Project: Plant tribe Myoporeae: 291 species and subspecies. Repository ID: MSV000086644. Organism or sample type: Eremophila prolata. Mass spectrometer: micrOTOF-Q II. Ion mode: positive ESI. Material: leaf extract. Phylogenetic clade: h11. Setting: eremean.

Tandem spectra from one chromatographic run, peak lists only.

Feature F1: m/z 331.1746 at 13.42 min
69.0708 17
83.0846 31
95.0860 19
109.1006 58
205.0855 38
217.0833 18
225.0918 20
228.0753 18
229.0851 36
243.1017 35
257.1170 20
261.1127 40
313.1801 100
314.1852 23

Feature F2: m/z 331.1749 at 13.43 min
83.0870 21
109.1016 52
197.0938 15
205.0880 28
211.1111 17
217.0843 19
225.0911 21
228.0795 20
229.0861 45
243.1040 27
257.1187 16
261.1104 27
313.1776 100
314.1817 19

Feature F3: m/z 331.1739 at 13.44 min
83.0860 30
109.1009 62
197.0918 20
205.0848 40
211.1094 26
217.0848 26
225.0919 26
228.0769 19
229.0874 51
243.1010 40
257.1164 19
261.1119 37
313.1809 100
314.1838 20

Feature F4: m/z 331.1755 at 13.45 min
83.0859 28
95.0853 19
109.1021 59
205.0868 33
217.0864 27
225.0924 18
228.0785 22
229.0867 55
231.1030 21
243.1019 40
257.1176 18
261.1138 30
313.1820 100
314.1805 27

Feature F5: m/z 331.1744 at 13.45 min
95.0848 14
109.1021 50
205.0874 29
217.0843 16
225.0917 18
228.0774 20
229.0856 41
231.1003 21
239.1029 15
243.1029 25
257.1160 18
261.1130 28
313.1776 100
314.1871 22

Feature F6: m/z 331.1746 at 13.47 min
83.0856 23
95.0865 17
109.1013 45
197.0942 18
205.0879 25
211.1128 14
217.0872 16
228.0778 15
229.0838 42
243.1021 37
257.1164 20
261.1144 25
313.1807 100
314.1852 26

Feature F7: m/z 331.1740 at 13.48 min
83.0865 24
95.0863 16
109.1012 61
205.0869 29
211.1129 17
217.0856 21
225.0905 15
228.0791 22
229.0838 54
243.1015 38
257.1174 15
261.1126 26
313.1798 100
314.1832 17

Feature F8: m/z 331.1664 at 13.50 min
83.0855 20
109.1013 56
205.0869 23
211.1090 19
217.0878 17
225.0957 18
228.0787 20
229.0898 38
231.1013 18
243.1009 32
257.1158 24
261.1123 22
313.1793 100
314.1824 20

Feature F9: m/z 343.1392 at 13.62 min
83.0119 9
95.0879 31
227.0758 12
231.0647 32
241.0913 14
243.0649 20
244.0722 52
245.0784 100
246.0863 12
257.0858 20
279.1408 10
307.1322 13
325.1387 19
325.1904 10

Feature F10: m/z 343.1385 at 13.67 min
83.0112 19
95.0852 32
217.0840 10
227.0739 12
231.0662 38
241.0835 20
243.0696 28
244.0734 51
245.0799 100
246.0821 18
257.0789 40
279.1366 23
307.1320 19
325.1424 23

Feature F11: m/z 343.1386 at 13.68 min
83.0120 11
95.0862 26
227.0751 11
231.0655 32
241.0869 11
243.0647 25
244.0750 33
245.0810 100
246.0835 13
257.0806 32
269.0827 10
279.1337 16
307.1335 16
325.1430 24

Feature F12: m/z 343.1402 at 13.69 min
83.0121 13
95.0859 38
227.0691 14
231.0680 38
241.0885 18
243.0654 47
244.0734 37
245.0801 100
246.0841 15
257.0816 33
269.0804 14
279.1443 18
307.1364 17
325.1447 29

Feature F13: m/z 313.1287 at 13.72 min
69.0708 43
83.0105 22
95.0859 26
159.0416 32
173.0588 27
213.0533 28
217.0499 100
227.0659 23
231.0659 36
239.0699 25
243.0636 30
257.0814 22
267.1360 19
295.1313 21

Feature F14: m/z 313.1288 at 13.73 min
69.0703 31
83.0134 17
95.0866 25
159.0431 25
173.0589 32
213.0522 31
217.0502 100
227.0703 22
231.0665 37
239.0719 28
243.0695 28
245.0798 17
253.1203 18
257.0825 33

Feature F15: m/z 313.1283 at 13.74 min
69.0703 34
83.0129 16
95.0862 26
159.0467 17
173.0610 36
213.0535 34
217.0483 100
218.0539 16
227.0693 19
231.0649 33
239.0743 19
243.0648 26
253.1212 25
257.0806 24

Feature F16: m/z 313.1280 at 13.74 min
69.0696 37
83.0140 21
95.0862 33
159.0426 18
173.0591 34
203.0688 17
213.0565 36
217.0510 100
218.0538 15
227.0711 26
231.0646 53
239.0689 31
243.0639 26
257.0831 28

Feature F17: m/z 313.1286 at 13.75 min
69.0691 36
83.0139 20
95.0850 19
159.0440 19
173.0611 34
213.0530 28
217.0488 100
218.0518 14
227.0698 19
231.0648 35
239.0677 22
243.0671 29
257.0799 34
295.1374 15

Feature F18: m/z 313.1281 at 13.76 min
69.0690 28
83.0111 13
95.0862 23
159.0429 20
173.0599 33
213.0559 26
217.0489 100
227.0718 15
231.0635 35
239.0715 24
243.0649 39
253.1213 18
257.0804 27
295.1320 13

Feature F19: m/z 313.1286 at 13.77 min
69.0699 34
83.0126 22
95.0863 22
159.0463 21
173.0610 39
213.0546 27
217.0499 100
218.0506 18
227.0699 20
231.0648 31
239.0746 18
243.0658 32
253.1191 17
257.0824 33

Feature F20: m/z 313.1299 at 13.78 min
69.0685 34
83.0140 26
95.0862 27
159.0428 22
173.0589 38
213.0541 33
217.0502 100
227.0684 23
231.0674 33
239.0680 26
243.0669 31
253.1237 21
257.0798 30
295.1336 20

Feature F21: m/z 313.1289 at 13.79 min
69.0703 16
83.0110 26
95.0862 28
159.0428 16
173.0583 38
213.0575 26
217.0514 100
227.0717 17
231.0651 31
239.0690 19
243.0663 34
253.1215 20
257.0787 31
295.1314 17

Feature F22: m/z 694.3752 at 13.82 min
95.0880 11
109.1002 11
145.0444 11
163.0628 24
163.1467 11
243.2015 17
261.2202 57
262.2309 23
269.1701 6
318.0917 6
325.1110 6
335.2537 11
353.2648 100
354.2672 31

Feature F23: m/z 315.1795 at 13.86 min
195.1210 16
213.0879 16
215.1004 14
217.0433 14
223.1111 28
229.1208 38
241.1234 51
242.1324 31
255.1366 18
259.1322 17
260.1398 100
261.1445 16
273.1468 16
297.1840 15

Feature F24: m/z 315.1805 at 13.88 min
195.1136 20
211.1118 20
213.1276 29
223.1145 41
227.1033 24
229.1210 37
241.1218 84
242.1318 39
243.1357 19
255.1347 25
259.1306 51
260.1396 100
261.1424 33
297.1848 20

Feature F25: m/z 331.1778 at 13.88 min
67.0552 10
83.0873 7
85.0266 6
95.0858 6
107.0849 9
109.1013 100
110.1046 11
121.1067 9
187.0734 11
205.0845 21
229.0829 6
231.0977 8
287.1574 7
313.1772 12

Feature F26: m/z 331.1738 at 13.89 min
67.0547 12
69.0684 4
81.0709 10
93.0714 4
107.0825 5
109.1019 100
110.1057 10
121.1014 4
187.0749 4
205.0891 12
231.1027 5
243.0998 5
244.1090 4
313.1798 8

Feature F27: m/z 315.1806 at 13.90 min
211.1130 16
213.1285 16
223.1129 36
227.1067 13
229.1221 29
241.1224 64
242.1300 34
243.1368 11
255.1384 13
259.1343 43
260.1405 100
261.1459 15
273.1504 17
297.1852 18

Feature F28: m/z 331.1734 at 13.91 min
67.0538 12
69.0692 5
81.0701 6
107.0855 5
109.1014 100
110.1052 8
121.0989 5
159.0801 4
205.0859 11
229.0958 6
231.1013 7
243.0988 5
287.1636 4
313.1803 6

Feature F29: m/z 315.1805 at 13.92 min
195.1156 15
211.1098 19
213.1263 16
223.1117 37
227.1065 15
229.1239 31
241.1228 73
242.1289 32
255.1366 14
259.1339 40
260.1410 100
261.1445 22
273.1498 14
297.1835 18

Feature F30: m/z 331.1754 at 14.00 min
67.0537 19
81.0687 7
109.1007 100
110.1057 8
159.0791 8
187.0755 8
197.0949 5
205.0863 17
217.0873 6
229.0869 11
243.1014 8
257.1137 5
261.1139 5
313.1774 15

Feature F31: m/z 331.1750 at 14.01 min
67.0544 14
81.0689 9
83.0844 6
109.1016 100
110.1045 9
159.0831 8
187.0748 11
205.0867 20
217.0884 6
229.0857 12
231.1021 6
243.1016 8
261.1109 5
313.1791 15

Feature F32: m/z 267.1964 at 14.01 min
143.0844 8
155.0835 31
156.0931 10
157.1005 17
169.1013 100
170.1037 22
182.1043 11
183.1185 30
184.1257 8
196.1242 23
197.1308 41
211.1473 67
212.1560 21
225.1645 18

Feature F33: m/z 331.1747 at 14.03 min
67.0540 15
69.0700 6
81.0697 8
95.0866 6
109.1013 100
110.1044 8
159.0795 9
187.0783 9
205.0864 21
217.0845 6
229.0860 11
231.0992 6
243.1030 7
313.1814 14

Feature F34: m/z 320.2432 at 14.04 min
109.1030 14
145.1017 22
157.1008 18
159.1192 39
169.0991 45
170.1028 11
173.0919 19
183.1169 21
197.1321 18
211.1475 100
212.1481 17
225.1554 15
229.1564 9
267.2113 30

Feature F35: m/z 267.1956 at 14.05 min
155.0860 22
157.1004 11
159.1185 9
169.1013 100
170.1078 13
173.1366 8
183.1165 21
196.1242 9
197.1306 43
198.1367 7
199.1538 6
211.1468 60
212.1527 15
225.1601 13

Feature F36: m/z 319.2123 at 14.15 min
69.0726 13
109.1035 14
145.0983 9
159.0823 9
169.1041 9
177.0909 100
178.0979 12
189.0906 14
191.1065 13
197.1292 10
203.1021 13
211.1496 12
212.1507 9
217.1207 9

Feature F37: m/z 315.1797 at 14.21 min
69.0677 5
189.0933 4
195.1179 33
196.1189 6
201.0960 4
213.0950 7
215.1085 3
223.1122 54
224.1133 11
226.0991 6
241.1226 100
242.1267 18
243.1333 4

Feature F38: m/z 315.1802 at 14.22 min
195.1172 31
196.1196 6
211.0774 4
213.0932 7
223.1112 53
224.1159 9
226.0978 6
241.1224 100
242.1267 16
243.1308 4

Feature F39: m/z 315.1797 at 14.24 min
195.1171 34
196.1208 4
211.0779 4
213.0911 7
223.1109 54
224.1149 10
226.0973 5
228.1172 3
241.1227 100
242.1262 18

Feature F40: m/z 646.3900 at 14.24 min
241.1234 100
242.1253 15
243.1342 3
259.1326 32
260.1387 5
297.1795 5
315.1953 99
316.1975 30
317.1988 5
332.2215 4

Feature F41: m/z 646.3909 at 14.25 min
241.1217 93
242.1269 14
259.1336 28
260.1343 6
297.1894 4
315.1960 100
316.1969 26
332.2347 4

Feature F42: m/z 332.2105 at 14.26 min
81.0695 11
109.0996 15
137.0622 10
177.0894 18
189.0895 11
191.1067 9
195.1207 23
213.1304 17
223.1130 46
224.1143 12
229.1235 17
231.1361 16
241.1226 100
242.1276 18

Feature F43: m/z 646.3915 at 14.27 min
241.1228 93
242.1255 15
259.1330 32
260.1383 6
297.1824 8
315.1959 100
316.2019 17
317.1998 4

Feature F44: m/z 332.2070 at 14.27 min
67.0539 11
109.1021 15
137.0598 11
157.0625 9
177.0922 12
195.1174 43
213.0887 14
215.1037 15
223.1110 54
224.1138 14
229.1184 18
231.1373 11
241.1216 100
242.1256 17

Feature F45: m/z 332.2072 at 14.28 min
109.1038 15
137.0598 13
175.0708 8
177.0887 18
189.0887 9
195.1187 31
199.0913 8
213.0899 11
213.1301 16
223.1142 45
229.1171 15
231.1364 9
241.1227 100
242.1307 18

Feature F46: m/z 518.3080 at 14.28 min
86.0985 10
104.1078 66
149.1399 5
184.0747 100
184.1546 5
185.0743 5
186.0734 6
259.1302 7
500.2989 8

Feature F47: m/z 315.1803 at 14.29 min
195.1170 38
196.1217 5
211.0744 3
213.0932 5
215.1048 4
223.1120 49
224.1148 9
226.0984 5
241.1223 100
242.1271 20

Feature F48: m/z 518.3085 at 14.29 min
86.0940 8
104.1067 61
105.1119 8
184.0735 100
185.0768 6
186.0742 4
335.2644 3
500.3151 10

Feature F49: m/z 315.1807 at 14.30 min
195.1168 32
196.1208 7
211.0744 4
213.0912 10
223.1119 56
224.1145 8
226.0962 4
241.1227 100
242.1253 18
297.1826 3

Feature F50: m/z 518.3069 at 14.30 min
86.0979 6
104.1078 91
105.1102 5
125.0102 5
184.0749 100
185.0775 12
186.0879 3
258.1068 10
267.2201 3
335.2448 3
500.3100 7
501.3138 4

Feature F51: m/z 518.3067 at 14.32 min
86.0977 6
104.1071 72
105.1097 6
184.0730 100
185.0759 8
500.3163 9

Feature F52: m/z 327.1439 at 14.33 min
69.0692 21
83.0131 35
227.0703 29
231.0671 100
232.0686 18
241.0870 19
243.0974 16
245.0803 32
253.0877 17
257.0815 24
267.1424 17
271.0965 28
281.1519 14
309.1508 27

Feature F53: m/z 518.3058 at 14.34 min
86.0969 7
104.1064 62
105.1088 4
184.0731 100
185.0760 5
258.1062 5
500.3158 7
501.3104 3

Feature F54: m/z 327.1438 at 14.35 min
69.0704 15
83.0123 36
95.0849 12
217.0845 10
227.0711 21
231.0642 100
232.0705 13
241.0841 18
245.0790 34
253.0881 15
257.0791 24
267.1362 12
271.0972 25
309.1488 17

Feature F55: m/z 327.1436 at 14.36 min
69.0701 22
83.0127 42
227.0690 27
229.0849 11
231.0653 100
232.0690 14
241.0865 21
245.0796 33
253.0863 14
257.0847 20
259.0942 12
267.1377 13
271.0955 26
309.1506 20

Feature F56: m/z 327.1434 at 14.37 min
69.0701 16
83.0123 40
95.0855 10
227.0699 24
231.0649 100
232.0693 11
241.0851 18
243.0659 10
245.0801 30
253.0849 14
257.0807 23
267.1364 12
271.0955 24
309.1486 14

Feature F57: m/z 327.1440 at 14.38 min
69.0700 19
83.0130 36
95.0847 10
227.0705 25
231.0651 100
232.0690 13
241.0863 15
243.0993 10
245.0800 27
253.0867 11
257.0818 19
267.1367 15
271.0962 20
309.1486 20

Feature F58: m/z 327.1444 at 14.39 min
69.0686 22
83.0123 45
95.0853 12
227.0700 26
231.0653 100
232.0682 13
241.0860 17
244.0737 10
245.0802 31
253.0868 12
257.0806 24
267.1360 15
271.0970 24
309.1480 21

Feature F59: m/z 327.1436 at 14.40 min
69.0693 20
83.0124 37
95.0857 11
227.0699 26
231.0652 100
232.0687 14
241.0856 19
243.0639 11
245.0817 29
253.0879 18
257.0815 21
267.1375 14
271.0971 25
309.1489 17

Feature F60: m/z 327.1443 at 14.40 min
69.0695 18
83.0131 30
95.0866 10
227.0718 25
231.0661 100
232.0689 11
241.0862 19
245.0817 25
253.0867 14
257.0809 24
259.0947 10
267.1370 13
271.0984 24
309.1504 15

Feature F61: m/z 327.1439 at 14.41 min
69.0694 27
83.0134 34
227.0688 29
231.0655 100
232.0687 15
241.0844 17
243.0686 11
245.0803 28
253.0831 17
257.0825 21
267.1378 14
271.0952 31
281.1536 11
309.1509 21

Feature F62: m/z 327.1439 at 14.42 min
69.0695 23
83.0124 37
227.0721 28
231.0649 100
232.0677 17
241.0850 19
243.0965 10
245.0808 27
253.0891 19
257.0813 24
267.1393 14
271.0964 30
281.1518 11
309.1474 16

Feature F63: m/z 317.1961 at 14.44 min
69.0698 19
83.0867 17
171.0798 28
177.0903 26
195.1141 58
201.0913 26
215.1077 20
223.1124 33
224.1123 22
229.1170 22
241.1210 100
242.1265 37
243.1390 26
297.1846 25

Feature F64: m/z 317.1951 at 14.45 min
69.0695 30
83.0858 20
171.0834 22
177.0883 16
195.1160 44
201.0891 31
215.1088 28
223.1126 51
228.1160 30
229.1205 23
241.1240 100
242.1277 43
243.1367 34
297.1848 27

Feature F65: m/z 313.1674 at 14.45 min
69.0690 8
83.0842 13
195.1177 26
213.0905 12
215.1072 13
223.1104 39
226.1093 6
227.1082 10
228.1149 20
229.1205 9
241.1220 100
242.1282 8
255.1395 6
297.1884 27

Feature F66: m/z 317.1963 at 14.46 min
69.0695 32
171.0796 24
189.0905 23
195.1172 41
201.0922 30
215.1035 37
223.1120 44
224.1136 23
228.1133 44
229.1233 25
241.1217 100
242.1236 42
243.1343 38
297.1819 40

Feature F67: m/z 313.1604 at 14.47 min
69.0695 13
83.0858 27
195.1150 46
197.0961 11
213.0905 12
215.1099 20
223.1119 66
227.1005 15
228.1161 37
229.1245 17
241.1223 100
242.1305 12
255.1368 16
297.1856 40

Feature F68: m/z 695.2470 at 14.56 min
177.0918 23
177.1251 25
199.1172 23
297.2062 26
349.0604 100
621.3242 25

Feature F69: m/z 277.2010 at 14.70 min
67.0541 8
69.0699 13
77.0388 10
79.0532 52
81.0704 23
83.0846 10
91.0556 26
93.0699 100
95.0863 20
105.0690 13
107.0872 23
119.0892 11
121.1006 35
135.1163 23

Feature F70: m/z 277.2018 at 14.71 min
67.0540 22
69.0696 11
77.0376 9
79.0532 69
81.0699 20
83.0842 11
91.0567 19
93.0703 100
95.0872 11
105.0684 10
107.0853 35
119.0874 9
121.1022 26
135.1203 19

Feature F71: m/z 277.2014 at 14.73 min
67.0543 14
69.0698 11
77.0374 14
79.0540 75
81.0717 11
91.0546 22
93.0697 100
94.0747 11
95.0855 24
105.0704 12
107.0861 43
119.0846 12
121.1002 35
135.1174 29

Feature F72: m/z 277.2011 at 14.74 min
67.0546 18
69.0700 14
77.0386 15
79.0532 64
81.0704 27
91.0552 26
93.0702 100
95.0852 23
107.0860 47
109.1000 11
119.0835 14
121.1006 36
133.0998 11
135.1158 27

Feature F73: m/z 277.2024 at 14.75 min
67.0542 19
69.0720 16
77.0372 11
79.0542 66
80.0576 11
81.0689 31
91.0540 27
93.0700 100
95.0870 20
107.0853 62
109.1023 9
119.0849 10
121.1000 38
135.1179 27

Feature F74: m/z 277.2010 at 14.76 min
67.0540 13
69.0699 8
77.0364 9
79.0544 69
81.0704 28
91.0537 22
93.0704 100
95.0851 22
105.0688 19
107.0844 46
109.1011 11
121.1007 36
135.1169 19
149.1352 7

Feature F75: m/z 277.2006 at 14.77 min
67.0539 15
69.0686 13
77.0399 11
79.0540 60
81.0692 21
91.0546 22
93.0702 100
95.0837 14
105.0690 13
107.0851 35
109.1022 7
119.0834 12
121.1014 22
135.1173 20

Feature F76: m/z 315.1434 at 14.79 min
107.0852 30
109.1033 30
123.0439 79
187.0756 35
195.0800 56
201.0900 33
213.0908 100
214.0951 33
215.1084 38
227.1052 67
241.1230 29
243.1400 31
259.0948 44
269.1545 29

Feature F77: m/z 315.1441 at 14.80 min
109.1010 20
123.0449 79
161.0609 19
163.0735 21
173.0583 30
175.0738 22
181.0997 19
187.0767 20
195.0808 44
213.0918 100
214.0951 19
227.1062 53
259.0945 46
269.1559 38

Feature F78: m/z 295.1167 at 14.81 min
79.0559 18
79.0867 18
91.0619 25
234.0670 19
235.0722 19
235.1099 25
237.0534 34
247.0732 19
249.1314 27
252.0871 20
253.0128 22
253.0832 35
265.0807 100
280.1134 63

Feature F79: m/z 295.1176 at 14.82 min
93.0697 22
219.0792 27
234.0668 21
234.1085 16
237.0547 35
237.0999 20
240.0780 15
247.0777 15
252.0721 45
253.0866 15
265.0848 100
266.0915 24
277.1230 17
280.1076 43

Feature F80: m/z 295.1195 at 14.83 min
136.1516 21
163.0510 21
213.0975 46
234.0768 30
237.0536 63
238.0540 21
249.1234 24
252.0748 100
253.0784 33
262.0924 36
263.1094 26
265.0856 93
277.1406 24
280.1060 52

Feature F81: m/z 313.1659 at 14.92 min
93.0696 20
107.0854 32
123.0438 74
161.0608 25
173.0609 27
181.1005 14
193.0501 17
195.0780 35
199.0743 15
209.0992 24
213.0903 100
227.1046 56
259.0968 47
269.1554 32

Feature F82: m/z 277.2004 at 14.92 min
67.0538 15
69.0702 9
77.0378 10
79.0540 73
81.0692 29
91.0547 22
93.0708 100
95.0871 22
105.0687 17
107.0862 30
109.0999 10
121.1018 28
133.0994 9
135.1193 30

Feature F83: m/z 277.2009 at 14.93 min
67.0546 14
69.0701 17
77.0376 19
79.0541 73
81.0700 18
91.0534 40
93.0715 100
94.0716 12
95.0852 21
105.0720 17
107.0850 32
121.1001 31
133.1039 19
135.1149 39

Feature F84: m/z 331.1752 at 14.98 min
69.0712 41
109.1023 55
161.0592 62
187.0741 74
201.0920 69
203.1043 39
215.1057 61
235.1107 42
239.1072 100
240.1136 39
265.1597 41
271.1675 41
295.1691 47
313.1805 68

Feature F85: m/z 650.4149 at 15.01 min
175.0744 9
191.1203 7
195.8289 6
207.1026 8
257.1696 7
261.1406 13
295.1622 6
299.2003 98
300.2035 19
317.2128 100
318.2208 20
334.2464 6
339.1997 7
375.1060 6

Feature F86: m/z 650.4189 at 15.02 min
123.1137 4
175.0791 8
189.0871 5
207.1080 5
229.1207 3
243.1390 17
244.1478 4
257.1463 3
261.1432 6
281.1856 4
299.2001 74
300.2057 21
317.2108 100
318.2145 20

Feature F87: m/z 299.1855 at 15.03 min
69.0698 30
81.0698 27
137.0596 25
149.0575 46
159.0794 19
161.0645 49
161.0934 28
187.0759 44
189.0912 100
201.0907 35
215.1059 35
229.1253 22
243.1383 77
257.1506 26

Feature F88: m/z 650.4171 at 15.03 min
175.0755 9
189.0881 4
203.1066 3
205.0871 4
207.1022 6
243.1383 16
244.1373 4
262.1544 3
299.2003 86
300.2041 16
301.2073 4
317.2109 100
318.2144 17
334.2343 4

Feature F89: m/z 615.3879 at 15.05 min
109.1022 5
137.0612 4
175.0764 4
189.0889 26
191.1077 7
203.1075 9
215.1069 6
217.1216 7
243.1380 12
257.1544 11
299.1998 100
300.2046 26
301.1967 5
315.1950 12

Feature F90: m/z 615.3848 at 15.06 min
109.1030 7
161.0639 5
175.0772 6
189.0895 23
191.1048 5
203.1050 15
215.1082 5
217.1257 5
243.1390 11
257.1522 10
299.2006 100
300.2018 16
315.1938 13
317.2076 7

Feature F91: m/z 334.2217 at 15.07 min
69.0698 83
137.0602 32
157.0656 100
171.0799 50
175.0718 35
177.0904 22
187.0746 30
189.0901 55
201.0904 46
217.1215 29
229.1246 37
231.1352 23
243.1378 53
244.1425 25
